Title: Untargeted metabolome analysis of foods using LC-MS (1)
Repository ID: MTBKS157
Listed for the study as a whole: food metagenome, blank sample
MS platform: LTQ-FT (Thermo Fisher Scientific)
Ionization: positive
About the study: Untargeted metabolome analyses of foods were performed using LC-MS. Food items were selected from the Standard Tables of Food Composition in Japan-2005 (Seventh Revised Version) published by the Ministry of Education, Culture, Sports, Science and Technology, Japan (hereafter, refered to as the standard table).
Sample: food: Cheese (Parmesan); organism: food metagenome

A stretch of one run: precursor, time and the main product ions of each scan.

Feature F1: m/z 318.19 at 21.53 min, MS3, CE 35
   peak_mz  Rel. Int.
=====================
   299.932       1790
   227.981       4009
   209.802       1945
   208.073        883
   167.906      10000
   125.811        342
   108.784       1648

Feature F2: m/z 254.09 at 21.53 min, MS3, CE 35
   peak_mz  Rel. Int.
=====================
   237.141       5791
   220.085        652
   212.251        320
   195.148      10000
   194.188       8501

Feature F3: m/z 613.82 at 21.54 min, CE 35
   peak_mz  Rel. Int.
=====================
   596.444       9180
   593.468       5615
   568.272       5786
   567.400       7339
   556.538       3010
   550.166       2756
   544.418       4893
   540.697       5796
   497.279       9170
   488.520       3491
   468.444       2292
   463.525       6118
   432.031      10000
   431.008       7871

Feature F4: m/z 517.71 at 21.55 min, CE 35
   peak_mz  Rel. Int.
=====================
   500.291       6494
   499.370       9497
   473.404       3245
   472.506       6304
   460.036       4575
   433.733      10000
   428.453       8428
   427.439       8438
   404.947       2925
   402.069       3540
   389.352       2803
   386.384       5122
   347.245       3843
   343.268       2505

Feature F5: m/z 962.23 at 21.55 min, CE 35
   peak_mz  Rel. Int.
=====================
   926.235       2246
   799.454       4202
   719.533      10000
   708.536       3782
   674.427       1166
   672.227       4468

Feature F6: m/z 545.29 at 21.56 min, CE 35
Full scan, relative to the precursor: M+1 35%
   peak_mz  Rel. Int.
=====================
   529.531        780
   508.693        938
   507.052       2092
   506.106       1387
   439.320        349
   417.259       1008
   399.736        330
   256.171        304
   255.117        978
   254.151      10000

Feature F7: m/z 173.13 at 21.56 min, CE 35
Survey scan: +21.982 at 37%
   peak_mz  Rel. Int.
=====================
   155.089       3201
   152.098        676
   131.936      10000
   129.077        624
   126.905        569
    99.113        955
    96.972        663

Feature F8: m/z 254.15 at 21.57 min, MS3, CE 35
   peak_mz  Rel. Int.
=====================
   237.108       4768
   220.317        481
   212.255        712
   195.162      10000
   194.210       5474

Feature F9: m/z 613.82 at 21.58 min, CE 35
   peak_mz  Rel. Int.
=====================
   577.831       8950
   576.673       8589
   552.515       7031
   550.545       5356
   522.885       9014
   515.501       2852
   485.148       9170
   484.085      10000
   474.351       2327
   463.310       3430
   442.846       4683
   373.991       6582
   360.880       7979
   360.190       8281

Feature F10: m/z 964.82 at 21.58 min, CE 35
   peak_mz  Rel. Int.
=====================
   928.117       2098
   926.153       4338
   875.309       5327
   413.286       2966
   356.694      10000

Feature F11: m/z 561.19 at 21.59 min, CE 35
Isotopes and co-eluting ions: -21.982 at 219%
   peak_mz  Rel. Int.
=====================
   544.310        926
   543.351      10000
   490.451        305
   489.487       2026
   471.358       3025
   460.346       1006
   453.733        314
   358.224        526
   351.298        399
   340.244       2749

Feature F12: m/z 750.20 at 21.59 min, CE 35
   peak_mz  Rel. Int.
=====================
   714.349       3479
   683.899       1595
   638.575      10000
   632.267       4182
   604.126       5259
   588.880       6548
   561.274       1735
   547.581       2600
   518.161       4656
   346.332       5786

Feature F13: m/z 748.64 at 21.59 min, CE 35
   peak_mz  Rel. Int.
=====================
   731.407       1713
   730.653       3665
   646.418       5684
   629.072       8779
   619.747       2947
   618.967       1594
   616.973       5146
   608.536       4629
   593.418       2700
   579.988       1954
   510.650       2328
   491.794      10000
   438.338       2296
   214.995       2450

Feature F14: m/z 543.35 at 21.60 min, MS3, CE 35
   peak_mz  Rel. Int.
=====================
   471.477       2942
   470.290       1038
   453.774       1032
   453.158       8667
   435.506        641
   425.747        303
   411.441        449
   358.200       3167
   351.290       6553
   340.192      10000
   334.365        426
   244.045        938
   226.011        984

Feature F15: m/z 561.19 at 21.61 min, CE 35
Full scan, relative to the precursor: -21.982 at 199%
   peak_mz  Rel. Int.
=====================
   544.477       1050
   543.279      10000
   489.421       1761
   472.130        467
   471.247       3279
   460.402        782
   434.391        422
   411.874        365
   387.240        533
   358.268        864
   340.184       2798
   307.182        380
   268.241        361

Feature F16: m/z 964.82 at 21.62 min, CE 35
   peak_mz  Rel. Int.
=====================
   920.850       5205
   854.480       6001
   803.820       3687
   797.075       3875
   647.826      10000
   444.794       4382

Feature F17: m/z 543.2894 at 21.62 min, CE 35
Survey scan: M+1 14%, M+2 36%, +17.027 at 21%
   peak_mz  Rel. Int.
=====================
   529.487        395
   527.125        630
   508.900        499
   506.873       2449
   506.074        513
   503.902        305
   454.513        527
   439.452        495
   414.329        396
   269.192        480
   255.240       1027
   254.140      10000

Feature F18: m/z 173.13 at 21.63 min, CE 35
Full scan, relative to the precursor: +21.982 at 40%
   peak_mz  Rel. Int.
=====================
   156.165       1187
   154.992       7681
   140.963        988
   131.890      10000
   115.872       2454

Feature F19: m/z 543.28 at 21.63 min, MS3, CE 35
   peak_mz  Rel. Int.
=====================
   525.258       4172
   471.388       3574
   453.182      10000
   351.161       6040
   340.216       7432
   244.100       2834
   232.136       1775
   226.193       8394

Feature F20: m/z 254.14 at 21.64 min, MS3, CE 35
   peak_mz  Rel. Int.
=====================
   237.144      10000
   195.052       7158
   194.068       5166

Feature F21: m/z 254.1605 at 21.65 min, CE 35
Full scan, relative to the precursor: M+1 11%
   peak_mz  Rel. Int.
=====================
   238.162       1987
   237.125       3889
   220.158        360
   212.113        324
   196.101       3267
   195.120      10000
   194.192       5610

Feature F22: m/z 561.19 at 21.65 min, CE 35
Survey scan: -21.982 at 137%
   peak_mz  Rel. Int.
=====================
   544.289        991
   543.268      10000
   489.305       1777
   471.359       1925
   460.383        903
   446.309        508
   369.231        355
   358.120        458
   340.236       3191
   268.212        624

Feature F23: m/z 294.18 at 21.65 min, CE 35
   peak_mz  Rel. Int.
=====================
   277.169       5342
   276.149      10000
   231.157       6758
   147.029        922
   130.067        314
   128.997       6753
    83.955        504

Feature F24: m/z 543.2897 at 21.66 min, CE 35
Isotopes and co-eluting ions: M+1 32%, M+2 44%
   peak_mz  Rel. Int.
=====================
   536.039        312
   529.701        496
   508.892       1370
   506.981       1307
   439.313        324
   411.400        486
   398.161        353
   255.746        757
   254.215      10000

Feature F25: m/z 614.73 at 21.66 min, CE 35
   peak_mz  Rel. Int.
=====================
   584.628       8271
   578.200       3928
   536.107      10000

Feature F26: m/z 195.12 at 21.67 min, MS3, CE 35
   peak_mz  Rel. Int.
=====================
   167.071      10000
   125.048       1153
    98.011        614

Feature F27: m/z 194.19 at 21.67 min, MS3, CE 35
   peak_mz  Rel. Int.
=====================
   176.329        511
   167.172       2346
   166.189      10000
   124.918        668
    96.821        655
    69.894        302

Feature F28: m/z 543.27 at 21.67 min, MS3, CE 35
   peak_mz  Rel. Int.
=====================
   500.202       1172
   472.114        657
   471.274       3171
   453.331      10000
   358.608        626
   351.439       1140
   350.824       2390
   340.195       4314
   282.017       2695
   244.023       3096
   225.999       2654

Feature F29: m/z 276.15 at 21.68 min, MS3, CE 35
   peak_mz  Rel. Int.
=====================
   259.252       6289
   258.210      10000
   248.064       4419
   231.232        643
   230.215       2795
   210.138       1705
   144.178        876
   128.958       1382

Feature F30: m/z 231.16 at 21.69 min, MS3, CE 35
   peak_mz  Rel. Int.
=====================
   186.162       2534
   120.021       2820
    83.977      10000

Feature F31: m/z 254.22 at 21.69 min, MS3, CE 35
   peak_mz  Rel. Int.
=====================
   237.289       1917
   212.086        749
   209.133        357
   195.158      10000
   194.111       2688

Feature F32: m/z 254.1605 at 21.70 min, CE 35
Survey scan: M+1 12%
   peak_mz  Rel. Int.
=====================
   238.124       1968
   237.132       4368
   220.147        359
   212.107        406
   196.113       3203
   195.113      10000
   194.147       5786

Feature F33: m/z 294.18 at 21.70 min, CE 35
   peak_mz  Rel. Int.
=====================
   277.225       6079
   276.195      10000
   259.162        670
   258.260        308
   231.221       7456
   147.045       1158
   129.967        361
   129.053       8491
    84.045        531

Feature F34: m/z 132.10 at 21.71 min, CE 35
   peak_mz  Rel. Int.
=====================
    85.909      10000

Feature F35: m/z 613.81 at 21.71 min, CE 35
   peak_mz  Rel. Int.
=====================
   604.555       2568
   578.205       4536
   550.304       2289
   498.134      10000
   497.411       2418
   482.493       5767
   460.128       3328
   454.726       1804
   374.075       2871

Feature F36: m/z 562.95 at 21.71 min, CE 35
   peak_mz  Rel. Int.
=====================
   545.472       4573
   544.380      10000
   526.287        877
   501.327        687
   472.354       2191
   462.287        578
   461.245       1648
   460.130        998
   431.098        669
   415.939       1395
   359.065       2529
   351.207        547
   340.061       1438
   172.871        770

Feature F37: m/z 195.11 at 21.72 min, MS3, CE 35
   peak_mz  Rel. Int.
=====================
   167.064      10000
   124.963       1115
    97.923        776

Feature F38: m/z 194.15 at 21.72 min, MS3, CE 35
   peak_mz  Rel. Int.
=====================
   177.192        407
   176.099        320
   167.145        563
   166.097      10000
   125.085        420
    97.000       1119
    69.937        313

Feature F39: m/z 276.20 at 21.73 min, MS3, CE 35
   peak_mz  Rel. Int.
=====================
   259.188       4053
   258.158      10000
   248.108       3906
   231.171        406
   230.102       1619
   210.129        523
   144.031        675
   101.611        330

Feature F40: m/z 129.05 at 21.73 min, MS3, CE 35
   peak_mz  Rel. Int.
=====================
   111.787        438
   110.903        794
   101.057       1986
    83.928      10000

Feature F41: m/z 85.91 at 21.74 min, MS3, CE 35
   peak_mz  Rel. Int.
=====================
    68.970      10000

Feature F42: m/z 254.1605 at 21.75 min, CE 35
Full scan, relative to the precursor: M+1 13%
   peak_mz  Rel. Int.
=====================
   238.196       1334
   237.148       4526
   220.097        352
   212.158        387
   196.168       2649
   195.090      10000
   194.160       5850

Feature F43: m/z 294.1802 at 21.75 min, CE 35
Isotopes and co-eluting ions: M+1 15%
   peak_mz  Rel. Int.
=====================
   277.238       5552
   276.126      10000
   259.291        345
   231.179       6562
   195.061        464
   146.941        867
   129.060       7681

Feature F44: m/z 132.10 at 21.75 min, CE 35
   peak_mz  Rel. Int.
=====================
    85.923      10000

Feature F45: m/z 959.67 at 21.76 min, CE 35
   peak_mz  Rel. Int.
=====================
   923.668       9795
   583.479      10000

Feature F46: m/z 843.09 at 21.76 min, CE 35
   peak_mz  Rel. Int.
=====================
   825.200      10000
   783.259       5479
   737.064       2554
   605.208       3831
   411.691       5825

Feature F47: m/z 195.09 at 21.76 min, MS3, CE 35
   peak_mz  Rel. Int.
=====================
   167.037      10000
   125.023       1033
    98.037        757

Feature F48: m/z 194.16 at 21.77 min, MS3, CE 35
   peak_mz  Rel. Int.
=====================
   176.188        469
   167.140        597
   166.087      10000
   125.080        325
    97.003        991

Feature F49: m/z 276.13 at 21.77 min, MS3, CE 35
   peak_mz  Rel. Int.
=====================
   259.271       3455
   258.148      10000
   248.200       2096
   230.995        781
   230.043       1909
   210.074       1075

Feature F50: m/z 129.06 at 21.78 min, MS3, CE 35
   peak_mz  Rel. Int.
=====================
    83.947      10000

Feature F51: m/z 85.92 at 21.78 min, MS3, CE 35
   peak_mz  Rel. Int.
=====================
    68.897      10000

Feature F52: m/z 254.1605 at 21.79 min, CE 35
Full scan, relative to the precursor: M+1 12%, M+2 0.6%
   peak_mz  Rel. Int.
=====================
   237.096       4995
   212.214        471
   195.156      10000
   194.105       6704

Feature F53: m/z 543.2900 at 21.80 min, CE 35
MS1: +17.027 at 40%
   peak_mz  Rel. Int.
=====================
   525.774        378
   506.653       1752
   505.307        497
   290.099        673
   254.222      10000
   237.124        428
   195.058       1572

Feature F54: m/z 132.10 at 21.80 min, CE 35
   peak_mz  Rel. Int.
=====================
    85.917      10000

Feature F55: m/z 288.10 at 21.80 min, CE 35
   peak_mz  Rel. Int.
=====================
   270.051       4685
   242.137       3206
   155.951      10000
   110.025        634

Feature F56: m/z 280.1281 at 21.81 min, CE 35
   peak_mz  Rel. Int.
=====================
   263.113       3311
   262.230        584
   235.196      10000
   151.077       1569
   132.935        673

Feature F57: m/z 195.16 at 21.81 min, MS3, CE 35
   peak_mz  Rel. Int.
=====================
   167.091      10000
   125.049       1271
    98.025        798

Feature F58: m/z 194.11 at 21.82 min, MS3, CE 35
   peak_mz  Rel. Int.
=====================
   177.037        474
   176.170        474
   166.159      10000
    97.034        740

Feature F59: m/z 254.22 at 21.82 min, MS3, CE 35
   peak_mz  Rel. Int.
=====================
   237.115       8994
   212.062        895
   195.058      10000
   194.225       5073

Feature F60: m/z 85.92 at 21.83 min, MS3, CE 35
   peak_mz  Rel. Int.
=====================
    68.941      10000

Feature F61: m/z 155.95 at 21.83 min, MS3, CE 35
   peak_mz  Rel. Int.
=====================
   110.036      10000

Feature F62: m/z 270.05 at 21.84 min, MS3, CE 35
   peak_mz  Rel. Int.
=====================
   252.252        352
   242.067      10000
   222.110        519

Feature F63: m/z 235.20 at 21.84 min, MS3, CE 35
   peak_mz  Rel. Int.
=====================
   151.092      10000

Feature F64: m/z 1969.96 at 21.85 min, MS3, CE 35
   peak_mz  Rel. Int.
=====================
  1967.641       4304
  1964.420      10000
  1963.551       1375
  1961.881       1140
  1954.784       4409
  1953.135       1128
  1946.378        755
  1944.005       2712
  1934.304       1160
  1927.919        981
  1918.598        715
  1907.891       1104
  1899.180        988
  1862.960        988

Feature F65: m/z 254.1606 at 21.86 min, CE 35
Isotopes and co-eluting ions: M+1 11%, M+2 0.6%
   peak_mz  Rel. Int.
=====================
   237.143       5195
   220.087        402
   212.077        462
   195.089      10000
   194.080       6772

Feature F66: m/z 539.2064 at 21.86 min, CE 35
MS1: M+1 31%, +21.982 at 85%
   peak_mz  Rel. Int.
=====================
   521.653        916
   521.000      10000
   431.120       1202
   318.237       6924
   317.176        514
   228.077        725

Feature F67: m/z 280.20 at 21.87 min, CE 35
   peak_mz  Rel. Int.
=====================
   263.023       3562
   262.080        635
   235.264      10000
   151.035       1862

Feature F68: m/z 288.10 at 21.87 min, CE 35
   peak_mz  Rel. Int.
=====================
   270.135       3809
   242.047       3154
   156.059      10000
   109.982        718

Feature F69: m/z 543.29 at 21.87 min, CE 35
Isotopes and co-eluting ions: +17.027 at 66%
   peak_mz  Rel. Int.
=====================
   507.086       1797
   506.364       1851
   453.266        467
   254.235      10000

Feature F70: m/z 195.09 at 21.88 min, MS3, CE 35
   peak_mz  Rel. Int.
=====================
   167.025      10000
   124.911       1133
    98.001        724

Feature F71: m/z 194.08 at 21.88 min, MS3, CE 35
   peak_mz  Rel. Int.
=====================
   177.091        614
   176.094        340
   166.130      10000
   125.088        432
    97.048        873

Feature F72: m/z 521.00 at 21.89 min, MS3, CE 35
   peak_mz  Rel. Int.
=====================
   431.429       1168
   429.727        885
   384.059       1716
   357.596        967
   318.218      10000
   317.398        966
   246.304       2097
   227.685       1721
   210.113       2064
   205.104       1873
   203.923       1815
   168.121       3201

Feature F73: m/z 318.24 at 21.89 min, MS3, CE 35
   peak_mz  Rel. Int.
=====================
   272.242       3330
   230.109       1614
   228.025      10000
   210.193       2450
   198.971        662
   168.059       2961
   125.830       2502

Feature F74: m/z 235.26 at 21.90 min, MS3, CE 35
   peak_mz  Rel. Int.
=====================
   151.028      10000

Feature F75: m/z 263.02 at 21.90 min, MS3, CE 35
   peak_mz  Rel. Int.
=====================
   246.177        317
   235.086        767
   120.018      10000

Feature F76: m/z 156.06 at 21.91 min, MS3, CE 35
   peak_mz  Rel. Int.
=====================
   137.819        731
   110.007      10000

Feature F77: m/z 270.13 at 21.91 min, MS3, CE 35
   peak_mz  Rel. Int.
=====================
   242.130      10000
   165.926        335

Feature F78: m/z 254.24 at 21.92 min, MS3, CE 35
   peak_mz  Rel. Int.
=====================
   237.156       4204
   220.221        690
   212.366        497
   195.080      10000
   194.165       3743

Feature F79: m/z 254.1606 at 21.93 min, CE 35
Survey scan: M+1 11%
   peak_mz  Rel. Int.
=====================
   237.112       5425
   220.180        433
   212.162        467
   195.063      10000
   194.078       6948

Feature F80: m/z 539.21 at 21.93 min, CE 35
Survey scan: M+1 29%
   peak_mz  Rel. Int.
=====================
   521.086      10000
   493.076        318
   336.338        363
   335.396        528
   318.168       4067
   316.978        318
   222.007        370

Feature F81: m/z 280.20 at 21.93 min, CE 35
   peak_mz  Rel. Int.
=====================
   263.116       2188
   235.172      10000
   151.002       1814
   133.119        405

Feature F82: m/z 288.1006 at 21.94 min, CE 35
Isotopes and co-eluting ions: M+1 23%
   peak_mz  Rel. Int.
=====================
   270.098       4399
   242.146       3298
   156.027      10000
   110.037        695

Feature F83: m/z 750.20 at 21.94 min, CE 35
   peak_mz  Rel. Int.
=====================
   733.134       1484
   714.114       1616
   692.304       1992
   652.277       8701
   639.947      10000
   496.507       3723

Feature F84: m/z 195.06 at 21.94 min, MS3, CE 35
   peak_mz  Rel. Int.
=====================
   167.063      10000
   125.058       1329
    97.974        804

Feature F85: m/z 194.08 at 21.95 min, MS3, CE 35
   peak_mz  Rel. Int.
=====================
   177.137        480
   176.174        433
   166.039      10000
   124.961        329
    96.988        738
    70.009        480

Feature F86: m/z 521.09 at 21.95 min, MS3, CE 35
   peak_mz  Rel. Int.
=====================
   503.636        837
   431.333       3325
   413.197       1782
   372.237        981
   371.145        418
   353.863       1555
   353.158       1844
   336.133       1987
   318.159      10000
   294.154        969
   271.348       1048
   228.285       3086
   204.197        792
   186.120        653

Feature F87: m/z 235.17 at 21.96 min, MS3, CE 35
   peak_mz  Rel. Int.
=====================
   151.108      10000

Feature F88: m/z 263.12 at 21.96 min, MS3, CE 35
   peak_mz  Rel. Int.
=====================
   246.045        637
   235.159        579
   217.074        307
   120.055      10000
    79.756        711

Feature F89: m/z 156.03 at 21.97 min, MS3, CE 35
   peak_mz  Rel. Int.
=====================
   110.057      10000

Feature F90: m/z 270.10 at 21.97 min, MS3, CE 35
   peak_mz  Rel. Int.
=====================
   242.156      10000
   221.887        342

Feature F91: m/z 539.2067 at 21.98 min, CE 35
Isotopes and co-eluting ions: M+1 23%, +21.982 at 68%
   peak_mz  Rel. Int.
=====================
   521.054      10000
   431.090       1118
   335.031        322
   318.201       2047
   317.370        433
   204.039        438
